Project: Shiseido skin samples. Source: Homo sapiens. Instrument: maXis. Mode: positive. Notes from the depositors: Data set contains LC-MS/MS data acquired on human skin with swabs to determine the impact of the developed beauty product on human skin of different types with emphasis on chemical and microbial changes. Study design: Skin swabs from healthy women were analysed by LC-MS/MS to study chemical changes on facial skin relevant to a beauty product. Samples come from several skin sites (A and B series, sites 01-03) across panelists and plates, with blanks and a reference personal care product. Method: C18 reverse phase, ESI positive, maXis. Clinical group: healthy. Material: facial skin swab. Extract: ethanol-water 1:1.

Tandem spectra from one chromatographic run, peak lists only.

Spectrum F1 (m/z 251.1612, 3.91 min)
99.115 (16)
176.047 (20)
188.001 (12)
191.939 (7)
203.084 (14)
207.066 (15)
214.921 (12)
219.953 (14)
229.989 (14)
234.958 (56)
242.020 (11)
245.020 (11)
249.038 (16)
251.164 (100)

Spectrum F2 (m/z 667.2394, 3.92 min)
87.044 (43)
133.084 (98)
160.089 (43)
175.105 (47)
177.109 (53)
304.901 (47)
425.076 (63)
458.221 (46)
471.435 (50)
523.072 (44)
603.789 (44)
612.346 (46)
664.478 (52)
667.230 (100)

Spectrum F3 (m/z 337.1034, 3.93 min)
179.101 (10)
215.910 (9)
217.096 (14)
245.872 (12)
254.886 (9)
267.086 (7)
273.059 (9)
275.980 (10)
290.888 (13)
301.183 (8)
308.089 (9)
326.916 (13)
335.219 (24)
337.107 (100)

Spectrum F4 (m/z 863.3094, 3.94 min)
233.072 (14)
254.123 (12)
295.001 (12)
302.109 (14)
351.096 (15)
395.094 (13)
453.143 (17)
453.453 (14)
559.690 (11)
635.204 (13)
821.867 (13)
842.006 (12)
861.327 (19)
863.314 (100)

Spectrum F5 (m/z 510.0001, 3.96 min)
133.085 (16)
175.100 (8)
231.078 (10)
320.917 (22)
339.211 (10)
355.804 (8)
372.987 (8)
397.757 (14)
427.105 (10)
451.531 (12)
498.493 (35)
507.276 (10)
507.498 (100)
508.001 (9)

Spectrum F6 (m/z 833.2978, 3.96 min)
175.040 (6)
183.068 (4)
208.067 (5)
249.126 (4)
286.078 (5)
441.000 (5)
441.149 (4)
454.150 (8)
482.129 (4)
483.263 (4)
497.663 (6)
723.188 (5)
770.150 (4)
833.300 (100)

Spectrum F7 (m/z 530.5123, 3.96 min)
133.087 (100)
133.108 (48)
168.104 (50)
177.114 (83)
184.108 (48)
199.245 (57)
219.096 (46)
221.065 (45)
233.074 (43)
360.149 (60)
383.208 (45)
440.841 (47)
458.105 (47)
507.500 (85)

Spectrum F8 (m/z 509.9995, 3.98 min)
133.091 (33)
175.003 (18)
207.055 (20)
297.972 (18)
395.482 (36)
407.273 (18)
410.730 (23)
424.827 (20)
438.857 (19)
465.157 (18)
490.262 (20)
498.489 (100)
507.498 (38)
507.537 (22)

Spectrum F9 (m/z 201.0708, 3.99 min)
159.967 (36)
167.139 (49)
170.076 (100)
173.078 (56)
182.980 (53)
183.135 (60)

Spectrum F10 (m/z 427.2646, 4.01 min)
134.092 (27)
156.082 (27)
177.111 (38)
269.134 (27)
293.183 (31)
301.887 (29)
304.125 (25)
315.074 (27)
324.217 (26)
326.061 (33)
326.318 (37)
334.867 (26)
392.103 (32)
427.265 (100)

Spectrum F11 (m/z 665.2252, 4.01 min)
163.138 (9)
188.108 (10)
215.126 (10)
221.134 (17)
344.117 (10)
401.126 (16)
425.127 (9)
440.142 (29)
441.152 (13)
444.104 (11)
611.198 (9)
627.802 (9)
642.717 (9)
665.221 (100)

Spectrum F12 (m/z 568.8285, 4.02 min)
89.060 (23)
102.068 (41)
117.094 (26)
123.120 (20)
133.086 (100)
145.081 (20)
167.068 (24)
177.106 (31)
268.087 (21)
283.181 (20)
346.716 (24)
372.223 (29)
513.871 (25)
549.038 (26)
